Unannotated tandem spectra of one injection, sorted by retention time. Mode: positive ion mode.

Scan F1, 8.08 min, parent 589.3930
strong (>30%): 589.3929
weak (<5%): 558.0175 586.0510

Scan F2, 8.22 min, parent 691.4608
strong (>30%): 691.4582
medium (5-30%): 184.0733 575.5024 597.4774

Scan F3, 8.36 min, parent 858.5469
strong (>30%): 184.0734 283.0197
medium (5-30%): 185.0741 575.5160 576.5096 598.4962 858.5457
weak (<5%): 104.1092 601.5167 603.5425

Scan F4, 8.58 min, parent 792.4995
strong (>30%): 184.0733
medium (5-30%): 185.0791 321.2095 633.4730 651.4791 652.4882 789.6181
weak (<5%): 195.0018 198.9761 293.1784 293.2123 311.1862 313.2778 322.2111 382.2508 395.2474 623.5039 634.4663

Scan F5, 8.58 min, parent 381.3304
strong (>30%): 129.0477 381.3308
medium (5-30%): 95.0080 113.0177 127.0327 131.0251 145.0425 363.3189 365.3031
weak (<5%): 111.0368 135.1171

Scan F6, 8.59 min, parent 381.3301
strong (>30%): 129.0490 381.3304
medium (5-30%): 95.0090 111.0369 113.0169 127.0314 145.0436 347.2929 363.3181 364.3268 365.2982
weak (<5%): 131.0260

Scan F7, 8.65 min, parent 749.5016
strong (>30%): 749.5024
medium (5-30%): 184.0728 575.5068 576.5021 577.5164 578.5128 716.4790
weak (<5%): 746.4903

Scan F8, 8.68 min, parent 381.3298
strong (>30%): 381.3290
medium (5-30%): 111.0410 123.0400 127.0300 129.0480 131.0272 145.0414 307.1515 363.3247 364.3209

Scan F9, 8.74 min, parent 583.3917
strong (>30%): 583.3944
medium (5-30%): 489.3532 558.0208

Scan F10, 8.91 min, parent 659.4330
strong (>30%): 659.4304
medium (5-30%): 131.0852 136.0649 155.0102 559.3901 571.3780 655.9342 656.9385

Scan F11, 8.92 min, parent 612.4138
strong (>30%): 612.4136
medium (5-30%): 283.2640 284.2738 609.3187
weak (<5%): 610.5654

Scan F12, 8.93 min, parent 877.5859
strong (>30%): 877.5876
medium (5-30%): 286.9930 808.5833 809.5816
weak (<5%): 810.5906

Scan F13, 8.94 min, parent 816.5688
strong (>30%): 184.0735 631.5648 632.5680
medium (5-30%): 95.0877 185.0766 200.9542 629.5483 633.5752 635.4707 636.4260 673.6292 813.6171 814.6292

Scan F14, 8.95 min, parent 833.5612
strong (>30%): 833.5574
medium (5-30%): 184.0737 575.5063 576.5084
weak (<5%): 226.9520 313.2754 577.5229 651.5313

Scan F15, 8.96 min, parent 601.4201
strong (>30%): 107.0884 123.0395 389.2515 505.3438

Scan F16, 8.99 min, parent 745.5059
strong (>30%): 745.5076
medium (5-30%): 184.0721 195.0035 575.5019 577.5281 603.5388 604.5477
weak (<5%): 109.1013 239.2437 306.2784 308.2975 310.3104 313.2682 461.1937 491.1723 551.5058 645.4803 743.4619

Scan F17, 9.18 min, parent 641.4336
strong (>30%): 641.4356
medium (5-30%): 283.2639 311.2931 638.6050
weak (<5%): 284.2630 312.3027 543.3658

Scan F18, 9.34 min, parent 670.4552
strong (>30%): 670.4559
medium (5-30%): 283.2600 311.2939 312.2938 575.5053 577.5048
weak (<5%): 81.0712 137.0552 137.1327 155.0163 179.0669 313.2814 331.2083 571.3964 576.5034 667.4294 667.6476 668.6303

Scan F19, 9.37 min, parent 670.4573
strong (>30%): 670.4551
medium (5-30%): 311.2945 312.2997 575.5064
weak (<5%): 155.0123 263.2412 283.2616 337.2741 577.5108 667.6404 668.5814 668.6155

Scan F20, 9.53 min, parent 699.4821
strong (>30%): 599.5032 699.4733
medium (5-30%): 97.1016 123.1177 263.2385 576.5111 598.4902 600.5099 601.5141 603.5318
weak (<5%): 95.0867 120.9678 311.2941 337.2799 577.5058 664.4255 696.6346 697.4891

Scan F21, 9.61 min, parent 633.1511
strong (>30%): 633.1512
medium (5-30%): 357.0698
weak (<5%): 95.0851 223.0655 224.0702 225.0498 268.9984 283.0471 285.0118 287.0105 300.0645 301.0607 355.0698 356.0695 358.0709 573.4618 630.7553 631.4300

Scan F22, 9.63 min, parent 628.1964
strong (>30%): 223.0652 285.0136 299.0641 355.0719 356.0718 357.0701 359.0323 625.0396
medium (5-30%): 73.0480 224.0683 225.0448 266.9983 281.0549 282.0570 300.0571 371.1030 372.1046 429.0888

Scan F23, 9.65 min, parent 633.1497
strong (>30%): 633.1530
medium (5-30%): 223.0615 283.2692 311.2952 357.0668 398.2105 631.4200
weak (<5%): 355.0713 356.0769 631.3246 631.4769 631.5151

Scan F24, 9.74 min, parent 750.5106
strong (>30%): 577.5174 750.5103
medium (5-30%): 184.0738 195.0063 575.5001 578.5183 651.4573 653.4671 653.5522
weak (<5%): 80.9484 95.0867 226.9487 293.2074 579.5236 606.5569 631.5676 652.4615 654.5536

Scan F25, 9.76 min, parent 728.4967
strong (>30%): 728.4972
weak (<5%): 95.0869 109.1012 123.0428 140.0694 184.0728 223.0945 313.2771 587.5569 588.5494 589.4877 629.4911 629.5559 631.5019 631.5641 632.5692 686.4362 725.4330

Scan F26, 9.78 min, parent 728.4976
strong (>30%): 728.4970
medium (5-30%): 393.2971
weak (<5%): 177.0942 177.1274 184.0746 223.0950 263.2372 277.2158 293.2107 394.3034 575.5083 588.5553 627.4752 629.4804 631.5666 632.4827 633.4568 685.4362

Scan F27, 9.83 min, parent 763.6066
strong (>30%): 184.0737 393.2987
medium (5-30%): 394.3026 395.3058 457.2324 760.5844
weak (<5%): 125.0012 185.0777 337.2762 458.2369 761.5940

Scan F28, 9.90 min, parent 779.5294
strong (>30%): 184.0732 779.5317
weak (<5%): 86.0985 125.0006 146.9833 206.0197 577.5267 597.4843 599.5009 604.5378 723.4908

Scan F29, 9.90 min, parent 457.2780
strong (>30%): 457.2780
medium (5-30%): 121.1012 138.1282 166.1217 184.8894 270.3138 455.2703
weak (<5%): 237.1101

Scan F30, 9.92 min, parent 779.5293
strong (>30%): 184.0732 779.5311
medium (5-30%): 146.9829 185.0768
weak (<5%): 86.0951 393.2944 461.2111 597.4835 598.4827 599.5036 721.4748 723.4783 776.8373

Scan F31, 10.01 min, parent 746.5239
strong (>30%): 195.0035 577.5160 603.5359
medium (5-30%): 115.0749 117.0894 184.0739 306.2837 308.2961 447.2895 503.3165 505.3291 551.5104 563.3825 564.3795 575.5017 604.5366 605.5510 743.4515

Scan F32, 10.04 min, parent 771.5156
strong (>30%): 184.0728 195.0031
medium (5-30%): 123.1154 176.9904 192.0029 195.0958 337.2708 577.5165 578.5219 603.5374 604.5393 769.4776 771.5113
weak (<5%): 263.2395 599.5023 600.5032 631.5674 633.5719

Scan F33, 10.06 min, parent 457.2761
strong (>30%): 457.2768
medium (5-30%): 123.0432 166.1231 183.0619
weak (<5%): 184.8932 195.0979 209.0769 211.0950 267.1169 455.2629

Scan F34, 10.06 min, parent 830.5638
strong (>30%): 184.0722 830.5612
medium (5-30%): 263.2397 284.8184 293.1364 644.5706 645.5845 651.5370 687.6254 689.6421 690.6484 827.5742
weak (<5%): 216.9218 267.1212 643.5647

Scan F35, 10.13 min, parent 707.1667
strong (>30%): 707.1670
medium (5-30%): 355.0706 357.0680
weak (<5%): 223.0633 225.0505 283.0490 285.0078 293.2103 294.2173 299.0563 301.0559 356.0680 360.0244 361.0315 371.0978 431.0898 467.3733 705.4824

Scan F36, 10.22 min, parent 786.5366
strong (>30%): 184.0726 786.5354
medium (5-30%): 185.0760 784.4836
weak (<5%): 461.2062

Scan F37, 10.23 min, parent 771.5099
strong (>30%): 184.0714 195.0021 771.5146
medium (5-30%): 192.0019 196.0078 389.2484 445.2765 447.2919 505.3282 577.5185 599.5018 603.5352 632.5664 679.4638 737.4988 768.4737 769.4417 769.5324

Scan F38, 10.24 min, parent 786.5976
strong (>30%): 184.0727
medium (5-30%): 185.0742 784.4839
weak (<5%): 461.2014

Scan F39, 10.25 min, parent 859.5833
strong (>30%): 859.5784
medium (5-30%): 283.0185 603.5315 673.6146
weak (<5%): 184.0730 284.0188 327.1400 575.4988 597.4814 599.4985 605.5496 856.5807 857.5009 857.5505

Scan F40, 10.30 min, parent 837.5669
strong (>30%): 837.5687
medium (5-30%): 207.9980
weak (<5%): 109.1013 120.9651 184.0744 267.1204 575.4915 576.4944 834.5592 835.5729

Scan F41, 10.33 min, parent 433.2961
strong (>30%): 164.9853 179.0006 180.9803 194.9942 197.0098 213.0051 214.9851 229.0016 433.2950
medium (5-30%): 180.0001 196.9727 198.9902 199.9887 210.9891 230.0001 230.9983 249.0788 267.0903

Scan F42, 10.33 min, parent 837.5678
strong (>30%): 837.5681
medium (5-30%): 207.9971
weak (<5%): 164.0075 184.0737 367.2010 575.4951 631.5602 784.4949 834.6022 835.5964

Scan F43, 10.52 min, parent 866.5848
strong (>30%): 866.5870
medium (5-30%): 184.0710
weak (<5%): 604.5399 864.6586

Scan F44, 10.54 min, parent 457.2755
strong (>30%): 457.2720
medium (5-30%): 123.0406
weak (<5%): 137.0602 184.1330 209.0772 267.1218 455.2413

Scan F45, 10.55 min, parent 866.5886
strong (>30%): 866.5894
medium (5-30%): 184.0740
weak (<5%): 248.8580 784.4896

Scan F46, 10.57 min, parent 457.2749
strong (>30%): 457.2760
medium (5-30%): 123.0414 209.0742
weak (<5%): 115.0760 138.1277 179.0672 223.0905 253.1382 270.3212 455.2522

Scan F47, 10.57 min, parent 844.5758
strong (>30%): 844.5756
weak (<5%): 181.0849 184.0735 389.2464 507.1107 660.5985 784.4816 785.4811 842.2388 842.5374 842.9067

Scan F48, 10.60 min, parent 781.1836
strong (>30%): 781.1833
medium (5-30%): 184.0727 299.0607 355.0671 356.0681 357.0668
weak (<5%): 223.0629 281.0486 297.0814 300.0622 301.0595 342.0140 358.0672 359.0282 361.0252 373.0958 431.0833 461.2019

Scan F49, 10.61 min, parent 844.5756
strong (>30%): 844.5747
weak (<5%): 99.0804 101.0634 108.0855 117.0923 493.2263 505.3302 660.5934 781.1798 782.1915 783.1776 784.4881 785.1898 785.4832 837.1091 842.5648 842.9142

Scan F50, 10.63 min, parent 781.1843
strong (>30%): 184.0718 781.1802
medium (5-30%): 299.0522 337.2647 355.0724 357.0672 359.0429 372.1029 461.2009 721.4711 723.4852 778.4747 778.8622 779.2068 779.5245
weak (<5%): 323.1441

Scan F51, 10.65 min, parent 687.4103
strong (>30%): 687.4123
medium (5-30%): 685.4315
weak (<5%): 80.9501 211.0909 251.1221 323.1385 529.4593 589.4811 627.5279 683.7896 685.2069 685.3659 685.5255 685.5817

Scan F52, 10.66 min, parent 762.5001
strong (>30%): 184.0732 457.2295
medium (5-30%): 337.2714 338.2747 439.2193 458.2327 459.2361 762.4969
weak (<5%): 120.9678 185.0794 192.0019 195.0041 195.0996 209.0759 426.2370 443.2298 760.5949 760.8300

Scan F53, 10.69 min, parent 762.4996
strong (>30%): 184.0724 457.2289 458.2372
medium (5-30%): 120.9654 337.2710 426.2332 459.2416 762.5032
weak (<5%): 185.0761 255.1193 285.1286 295.1483 377.2639 393.2946 439.2121 441.2375 759.5726 760.5742

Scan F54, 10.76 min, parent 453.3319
strong (>30%): 187.0350
medium (5-30%): 121.0618 123.0402 137.0559 166.1233 181.0821 188.0378 193.0824 391.2473 450.2897 453.3289

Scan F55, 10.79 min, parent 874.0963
strong (>30%): 874.0991
medium (5-30%): 872.5863
weak (<5%): 123.0435 184.0797 217.1016 272.0232 621.4264 870.7046 871.5785 871.9202 872.2587

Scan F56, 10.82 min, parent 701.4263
strong (>30%): 701.4254
medium (5-30%): 578.5215 600.4977 601.5106 602.5161 603.5280
weak (<5%): 123.0410 197.0758 209.0761 225.0704 263.2407 323.1471 329.1589 335.1401 399.2041 605.4636 605.5216 641.5270

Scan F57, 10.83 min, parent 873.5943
strong (>30%): 873.5974
weak (<5%): 123.0415 137.0562 184.0724 197.0820 215.1427 403.1848 563.3814 869.7280 870.7140 871.6072 871.9072

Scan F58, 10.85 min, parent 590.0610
strong (>30%): 587.5406 590.0608
medium (5-30%): 123.0424 197.0797 587.4044 587.4969 588.4590 588.5435
weak (<5%): 195.1015 271.1082 532.3834

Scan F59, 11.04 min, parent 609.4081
strong (>30%): 609.4067
medium (5-30%): 123.0409 137.0573 181.0804 237.1093 295.1503 323.1457 607.4009
weak (<5%): 97.0636 179.0694 195.0948 239.1240 251.1237 253.1472 387.2210 606.4113 607.3003 607.5261

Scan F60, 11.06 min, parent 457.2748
strong (>30%): 457.2736
medium (5-30%): 123.0403 267.1168
weak (<5%): 173.0763 183.0617 193.0846 195.0994 239.0810 269.1359 311.1453 455.2109 455.3263

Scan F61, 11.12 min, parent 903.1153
strong (>30%): 903.1152
weak (<5%): 137.0572 175.1318

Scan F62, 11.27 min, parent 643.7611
strong (>30%): 643.7595
medium (5-30%): 641.5314
weak (<5%): 123.0405 191.0263 209.0780 293.1333 325.1534 329.1518 351.1724 640.4062 640.9355 641.3380

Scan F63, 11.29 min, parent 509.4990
strong (>30%): 226.2155 254.2454 255.2492 282.2777 310.3082
medium (5-30%): 123.0391 193.0819 207.0951 227.2186 253.2602 267.1105 271.2727 281.2930 283.2795 299.3015 311.3104 507.2459 507.3257

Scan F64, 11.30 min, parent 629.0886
strong (>30%): 629.0862
medium (5-30%): 311.1447 627.1468
weak (<5%): 137.0567 163.0755 179.1018 197.0741 211.0923 255.1113 271.1499 329.1591 337.1493 367.2054 625.3825 626.3825 626.6697 627.3234 627.5281

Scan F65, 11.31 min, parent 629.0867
strong (>30%): 629.0884
medium (5-30%): 123.0396 181.0813
weak (<5%): 137.0552 179.1022 195.0917 207.0978 237.1092 251.1269 293.1350 293.1711 329.1528 447.2870 625.4005 626.3015 626.4161 627.3208 627.3912

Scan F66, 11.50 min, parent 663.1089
strong (>30%): 663.1081
medium (5-30%): 123.0415 661.3604
weak (<5%): 179.0682 197.0790 203.0538 295.1466 311.2842 407.2739 551.3238 659.5055 661.4446 661.4896

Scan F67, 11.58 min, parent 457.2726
strong (>30%): 457.2728
weak (<5%): 82.9436 123.0400 124.0441 137.0547 139.0733 209.0775 251.1231 255.1171 283.1147 313.1614 323.1383 455.2757

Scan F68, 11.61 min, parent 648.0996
strong (>30%): 648.0974
weak (<5%): 107.9660 123.0391 137.0551 165.0927 181.0790 191.1015 217.1014 219.0986 237.1031 249.1103 255.1157 267.1193 645.3142 645.4136 645.4852 645.5453 646.5347

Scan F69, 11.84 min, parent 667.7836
strong (>30%): 667.7806
medium (5-30%): 197.0729 209.0782 311.2921 665.5499
weak (<5%): 137.0552 158.9592 163.0715 182.0892 193.0819 219.0986 235.1298 271.1190 323.1478 604.8633 665.3398 665.4071

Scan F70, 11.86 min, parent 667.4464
strong (>30%): 667.4484
medium (5-30%): 123.0412 665.5622
weak (<5%): 193.0844 209.0793 237.1073 251.1245 325.1575 394.1954 662.4155 665.3143 665.3973

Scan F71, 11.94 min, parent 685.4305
strong (>30%): 685.4314
weak (<5%): 181.0825 183.0659 279.1562 307.1122 309.1541 399.1964 409.2144 682.1251 682.4579 682.7893 683.1286 683.3437 683.4386 683.5046 683.5917

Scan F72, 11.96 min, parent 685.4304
strong (>30%): 685.4305
weak (<5%): 682.1276 682.4543 683.5897

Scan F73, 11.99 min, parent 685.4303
strong (>30%): 685.4300

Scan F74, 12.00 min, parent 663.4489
strong (>30%): 439.1993 495.2627 496.2641 551.3229
medium (5-30%): 383.1342 440.2000 497.2784 552.3292 607.3834 608.3871 663.4462
weak (<5%): 123.0407 293.1645 384.1372 553.3253 661.4249 661.4666 661.5204

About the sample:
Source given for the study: food metagenome
MS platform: maXis
Preparation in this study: Ethanol extraction; C18 reversed-phase UPLC with Bruker maXis Impact QTOF mass spectrometry.
Method: C18 RP-UPLC, Bruker maXis Impact QTOF
Extract: ethanol
Material: food
Data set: ONR - Human Diet - QTOF
MassIVE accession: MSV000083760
